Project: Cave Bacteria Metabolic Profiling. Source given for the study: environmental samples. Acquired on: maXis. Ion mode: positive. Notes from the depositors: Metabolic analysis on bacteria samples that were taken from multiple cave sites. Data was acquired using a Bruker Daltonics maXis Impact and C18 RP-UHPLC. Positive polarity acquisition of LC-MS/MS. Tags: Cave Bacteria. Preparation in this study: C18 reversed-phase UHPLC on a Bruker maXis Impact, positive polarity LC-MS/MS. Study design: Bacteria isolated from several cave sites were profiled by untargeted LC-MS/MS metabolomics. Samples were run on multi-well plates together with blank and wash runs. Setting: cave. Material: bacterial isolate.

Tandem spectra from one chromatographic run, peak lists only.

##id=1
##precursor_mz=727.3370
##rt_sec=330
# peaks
116.068 (10), 129.094 (5), 183.144 (47), 184.146 (6)
211.138 (58), 212.141 (9), 229.148 (14), 244.126 (5)
257.094 (5), 284.118 (5), 289.065 (4), 290.982 (4)
307.071 (18), 308.069 (4), 326.198 (31), 327.201 (8)
374.150 (100), 375.151 (24), 376.157 (6), 402.142 (62)
403.146 (14), 404.153 (6), 499.194 (7), 500.189 (6)
584.289 (4), 613.275 (6), 660.258 (6), 675.814 (4)

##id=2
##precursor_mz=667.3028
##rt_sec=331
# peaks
167.057 (4), 195.048 (4), 213.060 (6), 264.105 (86)
265.108 (15), 292.100 (100), 293.103 (15)

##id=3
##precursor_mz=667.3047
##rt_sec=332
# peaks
195.050 (4), 213.060 (5), 264.106 (97), 265.108 (20)
292.100 (100), 293.104 (18)

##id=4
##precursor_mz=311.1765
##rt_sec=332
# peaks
84.079 (4), 93.042 (4), 97.024 (5), 105.882 (4)
107.080 (4), 108.086 (4), 109.026 (4), 110.067 (6)
111.041 (10), 125.056 (9), 128.064 (4), 137.055 (4)
153.049 (33), 153.082 (4), 163.105 (12), 169.010 (5)
181.045 (7), 191.101 (30), 191.142 (4), 192.105 (7)
209.111 (100), 210.116 (25), 235.113 (6), 237.106 (12)
252.121 (4), 252.153 (4), 267.105 (4), 287.141 (4)

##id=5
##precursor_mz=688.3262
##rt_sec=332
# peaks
116.069 (12), 183.144 (64), 184.148 (11), 211.138 (66)
212.142 (8), 229.145 (10), 250.054 (12), 268.064 (24)
269.067 (3), 326.197 (22), 327.199 (5), 335.141 (100)
336.144 (26), 363.134 (77), 364.138 (18), 460.182 (16)
461.186 (5)

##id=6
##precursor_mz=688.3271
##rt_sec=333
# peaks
116.068 (17), 129.100 (3), 183.144 (77), 184.148 (7)
211.138 (74), 212.141 (8), 229.148 (19), 250.056 (15)
251.057 (9), 267.076 (4), 268.064 (34), 269.068 (6)
279.080 (3), 326.197 (27), 327.202 (5), 335.141 (100)
336.143 (27), 337.148 (4), 363.135 (63), 364.138 (25)
365.142 (4), 460.185 (14), 461.186 (10), 573.267 (3)

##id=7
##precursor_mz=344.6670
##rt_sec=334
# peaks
93.044 (12), 95.063 (10), 96.038 (11), 96.082 (10)
105.033 (15), 106.036 (14), 107.038 (10), 110.068 (31)
116.068 (32), 168.024 (9), 177.101 (9), 202.139 (10)
216.929 (10), 231.112 (15), 249.085 (11), 249.124 (15)
250.055 (32), 251.056 (15), 267.078 (13), 268.065 (61)
269.062 (9), 270.024 (10), 293.098 (10), 303.125 (10)
320.146 (11), 335.140 (100), 336.143 (23), 341.169 (16)

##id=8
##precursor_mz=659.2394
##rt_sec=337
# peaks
111.076 (3), 121.097 (3), 135.113 (4), 176.988 (7)
194.997 (17), 251.023 (3), 256.952 (11), 269.034 (3)
274.959 (7), 311.249 (40), 312.252 (5), 330.988 (8)
348.997 (100), 350.000 (8), 659.238 (9)

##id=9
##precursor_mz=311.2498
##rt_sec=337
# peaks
140.046 (5), 167.056 (99), 168.059 (11), 181.071 (8)
185.066 (100), 186.069 (15), 194.067 (6), 195.050 (24)
196.055 (5), 213.061 (33), 214.062 (5), 248.111 (30)
249.113 (4), 266.122 (91), 267.124 (15)

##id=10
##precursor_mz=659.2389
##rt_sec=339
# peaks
95.080 (4), 107.087 (4), 116.066 (6), 135.112 (5)
136.070 (5), 167.090 (5), 176.985 (8), 194.996 (14)
213.181 (4), 215.142 (4), 254.937 (5), 256.955 (12)
269.029 (9), 274.966 (5), 298.059 (4), 311.248 (44)
312.253 (7), 313.262 (6), 330.989 (5), 348.996 (100)
349.999 (8), 357.192 (4), 437.175 (4), 505.239 (7)
543.223 (4), 567.297 (4), 588.806 (4), 659.236 (13)

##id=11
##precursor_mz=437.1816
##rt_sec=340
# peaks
100.093 (12), 116.068 (17), 132.981 (9), 135.084 (12)
147.071 (9), 159.009 (9), 160.072 (9), 164.924 (8)
166.054 (8), 172.058 (8), 174.082 (11), 174.940 (8)
183.145 (13), 188.071 (11), 188.139 (8), 215.115 (8)
221.110 (8), 229.144 (10), 239.153 (10), 248.136 (9)
290.127 (9), 307.150 (9), 327.119 (8), 370.178 (10)
394.187 (9), 403.260 (8), 415.229 (9), 437.183 (100)

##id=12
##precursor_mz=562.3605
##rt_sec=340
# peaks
77.036 (7), 81.069 (8), 102.089 (11), 123.114 (41)
191.805 (6), 199.074 (7), 219.170 (12), 266.167 (10)
267.163 (6), 269.116 (7), 282.122 (6), 305.970 (7)
316.119 (7), 322.227 (8), 359.178 (6), 362.258 (100)
362.304 (8), 363.260 (39), 363.387 (8), 371.656 (7)
383.109 (7), 388.282 (7), 444.333 (7), 453.200 (7)
468.209 (7), 525.177 (7), 560.156 (6), 562.355 (34)

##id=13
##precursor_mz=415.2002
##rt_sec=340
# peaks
103.051 (13), 111.074 (11), 117.069 (12), 119.082 (100)
120.055 (11), 133.068 (11), 137.090 (17), 137.845 (12)
142.118 (15), 156.098 (12), 161.031 (12), 166.054 (10)
166.980 (10), 167.008 (11), 171.053 (11), 177.050 (10)
197.120 (10), 199.107 (18), 217.202 (11), 225.127 (11)
268.114 (10), 295.180 (18), 299.190 (13), 308.877 (12)
331.199 (15), 359.205 (12), 363.129 (12), 399.139 (16)

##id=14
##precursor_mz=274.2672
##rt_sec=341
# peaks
81.069 (3), 95.081 (4), 99.859 (4), 99.984 (6)
103.052 (4), 117.068 (12), 118.072 (7), 126.050 (3)
128.049 (6), 132.078 (7), 133.058 (3), 135.022 (3)
137.915 (4), 140.990 (4), 143.069 (10), 144.078 (100)
145.081 (18), 151.090 (4), 155.052 (6), 156.098 (4)
161.016 (3), 171.971 (5), 177.918 (4), 188.008 (4)
192.058 (3), 203.073 (3), 256.165 (5), 274.265 (14)

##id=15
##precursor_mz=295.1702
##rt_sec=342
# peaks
77.037 (18), 81.069 (50), 83.082 (21), 91.052 (17)
93.068 (91), 95.084 (83), 101.021 (19), 105.066 (23)
107.083 (100), 109.061 (17), 109.098 (43), 111.044 (35)
117.067 (30), 119.083 (30), 120.077 (41), 121.096 (76)
123.115 (31), 131.082 (48), 133.095 (15), 135.077 (65)
135.116 (26), 145.099 (31), 159.112 (23), 173.127 (16)
177.123 (19), 181.120 (16), 219.205 (20), 279.224 (23)

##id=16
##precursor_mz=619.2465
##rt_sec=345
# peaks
83.086 (35), 87.053 (74), 110.069 (43), 129.104 (47)
138.077 (37), 145.998 (37), 147.114 (80), 191.172 (47)
201.129 (36), 211.146 (36), 215.136 (41), 217.117 (37)
254.057 (35), 299.988 (37), 309.010 (51), 311.250 (86)
314.167 (48), 351.182 (36), 354.964 (42), 361.076 (36)
363.152 (35), 398.078 (37), 455.972 (62), 456.048 (46)
470.186 (35), 475.981 (55), 477.977 (51), 539.993 (100)

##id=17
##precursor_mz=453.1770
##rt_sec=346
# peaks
85.028 (8), 98.095 (7), 102.076 (6), 110.068 (12)
120.077 (9), 128.045 (7), 129.097 (12), 132.098 (6)
141.059 (7), 144.083 (8), 144.116 (8), 157.108 (9)
166.052 (7), 173.131 (8), 200.101 (7), 211.103 (6)
239.182 (7), 260.203 (7), 319.114 (8), 320.108 (8)
326.017 (7), 351.311 (6), 380.162 (7), 380.251 (8)
393.316 (6), 415.102 (6), 450.235 (6), 453.178 (100)

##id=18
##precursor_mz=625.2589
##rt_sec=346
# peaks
84.042 (4), 84.082 (3), 98.979 (7), 107.080 (3)
111.133 (3), 129.096 (3), 155.007 (22), 157.124 (4)
173.028 (4), 201.116 (4), 211.030 (8), 229.041 (5)
234.972 (4), 247.052 (5), 290.999 (6), 299.251 (100)
300.152 (5), 300.253 (32), 301.262 (9), 311.001 (4)
347.136 (5), 351.949 (3), 370.719 (4), 383.047 (5)
453.175 (4), 539.989 (6), 622.011 (18), 623.014 (7)

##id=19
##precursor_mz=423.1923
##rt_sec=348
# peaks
167.057 (8), 185.067 (16), 195.052 (7), 196.055 (4)
212.076 (7), 213.060 (13), 224.078 (3), 262.127 (5)
280.138 (100), 281.140 (22), 308.130 (10)

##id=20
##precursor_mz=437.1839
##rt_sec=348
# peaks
86.093 (14), 96.079 (13), 126.091 (11), 136.071 (11)
154.049 (12), 155.074 (10), 157.111 (11), 175.111 (17)
182.047 (12), 201.118 (13), 211.143 (31), 213.089 (10)
217.120 (11), 233.067 (11), 237.020 (11), 243.070 (11)
268.259 (11), 273.131 (11), 303.112 (34), 304.115 (16)
315.152 (11), 322.158 (12), 340.212 (11), 352.706 (11)
393.702 (11), 410.699 (10), 419.174 (11), 437.182 (100)

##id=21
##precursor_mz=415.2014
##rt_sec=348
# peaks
91.052 (10), 93.008 (11), 93.068 (8), 99.042 (8)
106.046 (8), 107.084 (21), 113.103 (8), 115.054 (9)
119.082 (100), 120.045 (8), 120.084 (12), 129.063 (9)
129.100 (8), 133.062 (13), 135.080 (15), 145.096 (8)
151.934 (7), 173.094 (7), 189.062 (8), 189.111 (9)
211.140 (12), 213.998 (8), 243.995 (8), 271.170 (8)
279.169 (9), 348.285 (10), 352.158 (10), 395.210 (8)

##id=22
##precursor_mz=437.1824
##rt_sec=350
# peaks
95.048 (3), 98.063 (5), 101.102 (3), 102.913 (5)
110.067 (4), 116.073 (4), 129.098 (6), 132.080 (4)
140.119 (4), 143.089 (4), 144.061 (5), 154.019 (3)
166.090 (3), 203.173 (4), 239.093 (4), 259.090 (5)
278.203 (3), 279.202 (3), 281.255 (3), 299.075 (3)
303.110 (20), 303.157 (3), 304.119 (4), 350.131 (3)
356.190 (3), 364.955 (3), 425.702 (3), 437.182 (100)

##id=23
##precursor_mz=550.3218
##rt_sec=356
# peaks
86.094 (40), 126.052 (11), 132.099 (18), 133.059 (25)
171.071 (12), 198.082 (11), 213.058 (10), 216.091 (20)
219.127 (35), 225.124 (10), 226.070 (12), 227.060 (15)
227.172 (16), 228.173 (11), 242.144 (19), 244.088 (100)
250.090 (23), 256.219 (56), 266.203 (13), 284.217 (49)
285.216 (12), 298.094 (28), 312.154 (16), 329.172 (26)
340.148 (14), 357.171 (25), 437.182 (11), 527.302 (18)

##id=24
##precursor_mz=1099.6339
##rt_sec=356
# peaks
101.067 (11), 242.144 (12), 244.089 (27), 256.224 (14)
284.214 (81), 285.218 (14), 329.173 (14), 347.183 (23)
355.229 (10), 357.173 (18), 399.236 (18), 416.264 (25)
442.254 (11), 443.291 (12), 460.270 (14), 470.250 (11)
527.296 (55), 528.303 (31), 573.347 (24), 612.384 (11)
623.348 (11), 640.374 (100), 641.378 (44), 642.383 (13)
753.459 (54), 754.459 (28), 881.508 (16), 968.546 (26)

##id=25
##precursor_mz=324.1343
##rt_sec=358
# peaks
93.066 (8), 95.090 (10), 113.961 (9), 116.964 (12)
133.104 (10), 135.117 (10), 136.117 (10), 140.049 (10)
149.135 (11), 155.030 (10), 158.049 (8), 163.074 (9)
167.056 (100), 168.062 (10), 180.930 (10), 185.069 (65)
186.071 (13), 189.125 (9), 191.010 (8), 195.052 (30)
207.077 (9), 213.061 (18), 224.089 (8), 237.081 (9)
265.016 (9), 280.138 (57), 281.138 (20), 306.166 (9)

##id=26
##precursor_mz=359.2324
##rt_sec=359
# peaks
133.060 (2), 140.046 (3), 167.057 (42), 167.105 (1)
168.059 (6), 185.067 (38), 186.069 (5), 194.069 (2)
195.052 (8), 196.054 (2), 213.062 (13), 214.064 (5)
223.070 (5), 224.066 (1), 281.102 (1), 296.111 (6)
297.109 (2), 314.122 (21), 315.125 (5), 316.126 (2)
357.193 (1), 357.252 (2), 359.232 (100)

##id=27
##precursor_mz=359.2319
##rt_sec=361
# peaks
80.056 (5), 83.033 (5), 84.076 (5), 102.088 (6)
103.052 (5), 120.080 (5), 133.063 (8), 139.891 (5)
145.099 (5), 147.040 (5), 156.092 (8), 161.835 (5)
163.071 (5), 163.096 (5), 167.058 (12), 185.066 (17)
185.835 (5), 191.024 (5), 202.056 (5), 213.060 (6)
245.140 (5), 289.712 (6), 311.093 (8), 312.009 (5)
314.120 (18), 330.187 (5), 357.255 (8), 359.230 (100)

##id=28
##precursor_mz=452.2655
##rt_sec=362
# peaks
95.082 (4), 107.085 (4), 109.099 (4), 121.098 (7)
135.114 (12), 139.108 (3), 149.130 (5), 219.203 (5)
220.209 (3), 280.257 (7), 311.250 (100), 312.255 (27)

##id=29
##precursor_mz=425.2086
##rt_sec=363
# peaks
167.056 (24), 181.076 (3), 185.067 (25), 195.052 (15)
196.052 (5), 212.077 (24), 212.106 (4), 213.061 (16)
214.066 (5), 235.117 (3), 237.136 (3), 248.114 (9)
262.128 (16), 266.122 (60), 266.174 (3), 267.125 (14)
268.132 (5), 280.137 (100), 281.141 (20), 294.118 (6)
308.130 (5)

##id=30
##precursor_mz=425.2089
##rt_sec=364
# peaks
91.052 (10), 105.041 (11), 127.048 (11), 133.062 (12)
133.997 (10), 136.921 (13), 140.070 (10), 170.116 (12)
175.067 (10), 185.070 (49), 186.067 (10), 194.075 (10)
195.050 (13), 195.143 (10), 206.991 (10), 212.076 (16)
213.060 (27), 215.029 (10), 260.175 (10), 266.121 (47)
267.128 (18), 280.138 (100), 304.055 (10), 311.104 (14)
311.128 (10), 331.209 (10), 347.152 (14), 352.797 (10)

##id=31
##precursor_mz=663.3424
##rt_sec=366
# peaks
93.066 (5), 117.071 (4), 184.089 (5), 193.060 (5)
198.974 (5), 199.090 (5), 218.057 (5), 241.108 (5)
267.153 (6), 268.138 (5), 301.137 (5), 313.271 (5)
337.270 (5), 359.116 (5), 422.233 (5), 424.065 (5)
437.181 (22), 438.186 (7), 445.899 (4), 448.038 (5)
501.295 (17), 502.294 (6), 523.453 (11), 524.256 (5)
557.711 (5), 597.174 (6), 623.807 (5), 663.342 (100)

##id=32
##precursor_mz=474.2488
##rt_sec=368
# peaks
83.086 (5), 120.963 (7), 135.110 (5), 136.928 (4)
141.062 (5), 166.088 (5), 176.990 (16), 195.001 (12)
197.101 (5), 215.116 (5), 225.030 (5), 288.982 (4)
311.252 (23), 312.252 (13), 316.753 (5), 345.218 (5)
351.245 (10), 367.188 (5), 380.392 (5), 388.122 (5)
406.117 (5), 413.196 (10), 414.200 (5), 431.207 (100)
432.208 (15), 433.210 (6), 447.170 (8), 474.249 (9)

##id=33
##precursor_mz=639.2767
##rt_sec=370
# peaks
98.984 (5), 155.007 (34), 156.018 (3), 157.018 (4)
183.148 (4), 211.034 (3), 229.042 (8), 234.972 (8)
239.231 (5), 247.058 (5), 258.242 (3), 275.255 (4)
290.995 (5), 309.009 (5), 311.252 (15), 312.250 (3)
313.267 (100), 314.269 (20), 315.276 (4), 337.102 (4)
337.224 (10), 449.251 (7), 527.219 (4)

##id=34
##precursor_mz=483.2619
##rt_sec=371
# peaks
95.063 (3), 95.083 (5), 97.099 (10), 99.081 (4)
111.111 (3), 121.098 (8), 135.113 (11), 137.132 (5)
139.107 (5), 149.130 (4), 155.007 (14), 156.008 (3)
163.145 (5), 173.016 (7), 177.158 (4), 219.206 (8)
237.215 (8), 239.220 (3), 311.251 (100), 311.330 (3)
312.254 (26), 313.255 (7)

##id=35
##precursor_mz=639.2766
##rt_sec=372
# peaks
82.943 (5), 86.092 (7), 98.983 (6), 102.054 (5)
118.093 (5), 131.088 (6), 135.111 (5), 137.040 (5)
155.006 (43), 178.060 (5), 210.913 (5), 211.036 (12)
229.044 (12), 232.825 (5), 247.058 (7), 247.142 (5)
253.157 (5), 285.120 (5), 311.148 (6), 311.253 (20)
312.251 (17), 313.266 (100), 314.274 (24), 326.255 (6)
367.184 (5), 449.260 (6), 462.731 (5), 535.701 (5)

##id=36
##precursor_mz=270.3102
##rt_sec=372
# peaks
101.038 (6), 103.121 (8), 107.058 (6), 110.071 (7)
113.961 (7), 119.080 (6), 133.067 (6), 133.997 (8)
136.930 (7), 145.058 (6), 158.184 (21), 159.048 (6)
160.055 (5), 172.009 (8), 180.081 (6), 186.218 (39)
187.220 (8), 189.142 (9), 192.035 (6), 209.153 (6)
215.166 (6), 217.133 (6), 227.059 (7), 229.022 (9)
230.119 (6), 233.080 (6), 245.016 (20), 270.310 (100)

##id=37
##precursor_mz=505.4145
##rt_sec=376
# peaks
81.070 (23), 95.083 (27), 105.067 (28), 109.100 (27)
111.077 (31), 123.115 (23), 126.131 (28), 135.113 (30)
137.092 (25), 137.129 (37), 149.129 (30), 151.149 (31)
159.112 (23), 173.128 (27), 195.001 (26), 195.133 (27)
201.161 (28), 235.200 (27), 251.198 (29), 279.228 (49)
293.201 (33), 293.239 (40), 307.260 (23), 349.302 (54)
363.316 (27), 471.400 (23), 487.409 (36), 505.416 (100)

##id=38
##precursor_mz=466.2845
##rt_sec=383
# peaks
95.084 (5), 98.983 (5), 109.098 (4), 111.114 (3)
121.101 (4), 124.015 (3), 135.115 (4), 149.130 (4)
155.011 (5), 173.019 (3), 294.274 (19), 295.278 (4)
325.267 (100), 325.328 (5), 326.270 (26), 327.274 (5)

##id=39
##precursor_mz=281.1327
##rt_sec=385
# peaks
91.050 (9), 105.067 (41), 109.062 (9), 109.098 (8)
113.057 (11), 116.966 (11), 117.067 (10), 123.080 (8)
133.062 (100), 134.066 (14), 135.111 (8), 136.074 (8)
141.904 (10), 145.135 (9), 149.019 (28), 152.070 (9)
155.053 (9), 157.885 (10), 158.998 (8), 159.081 (8)
167.048 (10), 181.113 (10), 196.097 (9), 206.101 (10)
211.153 (9), 219.106 (9), 234.874 (8), 248.108 (9)

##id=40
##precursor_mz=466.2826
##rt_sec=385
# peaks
83.084 (15), 95.083 (15), 105.068 (12), 118.089 (11)
129.973 (12), 145.042 (11), 149.057 (12), 150.091 (11)
151.145 (11), 167.099 (12), 180.074 (11), 199.134 (12)
207.054 (12), 214.156 (11), 217.154 (20), 223.138 (11)
233.223 (12), 240.125 (12), 251.228 (11), 269.044 (12)
282.171 (11), 325.269 (100), 326.268 (54), 393.184 (12)
419.175 (12), 420.169 (11), 442.263 (12), 444.251 (15)

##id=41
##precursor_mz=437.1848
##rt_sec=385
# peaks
84.080 (6), 100.068 (6), 107.087 (9), 115.054 (6)
132.998 (6), 136.122 (6), 169.130 (6), 172.020 (6)
183.135 (6), 187.106 (6), 195.090 (6), 206.977 (6)
209.050 (6), 210.939 (5), 211.137 (8), 251.071 (5)
253.125 (6), 256.088 (6), 258.150 (6), 302.194 (7)
303.114 (11), 321.163 (6), 323.100 (6), 359.157 (7)
359.818 (5), 385.106 (6), 413.271 (7), 437.185 (100)

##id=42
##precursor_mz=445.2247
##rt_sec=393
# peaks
81.068 (9), 97.063 (9), 102.052 (9), 110.074 (8)
119.089 (11), 123.115 (9), 127.071 (9), 130.092 (9)
134.979 (27), 135.039 (10), 135.116 (16), 140.067 (8)
149.131 (8), 175.100 (8), 179.075 (8), 187.076 (10)
205.017 (8), 214.127 (9), 215.050 (10), 219.204 (8)
228.103 (9), 237.208 (8), 301.131 (8), 310.156 (10)
311.251 (100), 312.250 (17), 315.044 (9), 445.230 (11)

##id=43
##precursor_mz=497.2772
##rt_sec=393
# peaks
95.084 (6), 97.027 (3), 97.099 (4), 98.983 (9)
109.100 (3), 110.105 (4), 121.097 (3), 129.103 (3)
135.115 (7), 149.134 (5), 151.145 (4), 155.008 (16)
163.142 (5), 173.016 (7), 185.080 (5), 229.044 (3)
247.052 (5), 251.229 (6), 325.269 (100), 325.332 (4)
326.272 (28), 461.268 (3), 495.254 (5)

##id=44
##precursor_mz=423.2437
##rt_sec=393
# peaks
81.073 (8), 83.085 (8), 93.047 (8), 93.067 (8)
95.082 (13), 96.076 (10), 97.099 (9), 99.084 (7)
107.083 (13), 112.999 (47), 115.003 (9), 121.098 (28)
123.114 (8), 127.087 (8), 145.009 (9), 149.132 (9)
169.021 (39), 169.097 (7), 182.139 (7), 187.037 (10)
191.111 (8), 209.930 (8), 220.982 (9), 223.079 (8)
311.252 (100), 312.260 (25), 313.255 (12), 367.134 (9)

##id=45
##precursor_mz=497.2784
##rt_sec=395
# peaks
98.983 (11), 111.108 (11), 121.098 (17), 123.112 (10)
125.000 (14), 125.089 (11), 149.129 (11), 155.008 (11)
209.122 (10), 210.222 (10), 211.142 (11), 239.066 (11)
263.176 (11), 266.071 (12), 269.202 (15), 280.847 (10)
314.667 (11), 322.066 (11), 325.266 (100), 326.270 (25)
327.232 (12), 328.191 (12), 353.934 (14), 354.211 (12)
363.265 (13), 394.960 (15), 421.153 (10), 486.224 (10)

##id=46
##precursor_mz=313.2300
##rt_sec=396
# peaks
81.066 (12), 85.104 (7), 93.070 (9), 95.089 (10)
105.028 (8), 110.070 (16), 111.074 (10), 121.102 (10)
126.087 (8), 135.078 (9), 141.065 (8), 142.075 (11)
150.103 (10), 160.199 (9), 165.079 (8), 187.041 (9)
187.111 (15), 197.129 (8), 201.128 (8), 218.863 (11)
227.033 (9), 251.138 (8), 263.070 (8), 265.111 (8)
266.969 (9), 268.289 (8), 285.178 (8), 313.231 (100)

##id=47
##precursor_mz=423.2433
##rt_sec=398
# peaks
93.067 (8), 94.074 (5), 95.085 (7), 96.996 (3)
97.100 (10), 98.105 (3), 107.082 (4), 109.099 (9)
111.081 (6), 112.998 (44), 121.098 (16), 123.114 (4)
135.117 (10), 136.120 (3), 137.131 (7), 139.107 (3)
149.130 (5), 153.124 (4), 169.024 (31), 170.026 (4)
177.161 (5), 179.179 (4), 187.034 (10), 211.139 (5)
219.207 (14), 237.224 (8), 311.253 (100), 312.257 (24)

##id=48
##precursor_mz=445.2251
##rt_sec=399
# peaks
81.071 (13), 116.075 (12), 120.081 (19), 121.099 (19)
133.063 (10), 134.979 (33), 135.117 (15), 183.149 (9)
184.899 (10), 188.924 (9), 189.099 (10), 209.015 (22)
211.090 (10), 237.223 (17), 240.084 (13), 243.181 (10)
244.128 (10), 274.136 (10), 277.056 (10), 305.109 (10)
311.252 (100), 312.255 (18), 313.259 (16), 359.258 (11)
361.264 (10), 367.132 (10), 413.193 (14), 445.224 (24)

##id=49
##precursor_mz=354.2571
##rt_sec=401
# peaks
95.088 (14), 97.025 (15), 108.076 (12), 109.104 (13)
112.039 (20), 112.968 (13), 136.110 (34), 145.047 (12)
154.119 (13), 162.988 (14), 164.104 (18), 165.091 (23)
165.112 (11), 175.068 (15), 175.110 (12), 182.115 (80)
183.118 (18), 184.889 (12), 196.167 (13), 200.122 (100)
201.131 (11), 206.118 (11), 219.171 (14), 224.098 (11)
224.124 (23), 242.133 (11), 312.245 (37), 313.253 (19)

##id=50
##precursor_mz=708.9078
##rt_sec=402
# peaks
86.095 (16), 132.100 (16), 133.058 (13), 155.117 (8)
173.125 (18), 199.179 (8), 201.119 (19), 214.154 (8)
219.132 (48), 220.128 (10), 244.090 (25), 256.222 (100)
257.225 (26), 284.217 (66), 285.222 (20), 311.166 (8)
357.168 (8), 399.241 (16), 416.269 (11), 423.209 (9)
470.248 (11), 527.293 (18), 528.293 (9), 536.297 (42)
537.299 (15), 546.286 (9), 640.382 (15), 664.350 (15)

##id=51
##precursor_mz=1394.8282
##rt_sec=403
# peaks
244.089 (12), 256.221 (7), 284.217 (27), 285.222 (5)
311.167 (5), 355.228 (5), 357.171 (9), 416.268 (8)
424.248 (6), 527.297 (40), 528.301 (12), 598.309 (8)
640.380 (100), 641.383 (32), 642.377 (12), 643.378 (5)
753.462 (52), 754.466 (22), 755.461 (16), 881.518 (21)
882.522 (10), 950.541 (13), 951.546 (10), 1063.621 (12)
1064.620 (11), 1065.622 (5), 1176.706 (17), 1177.707 (10)
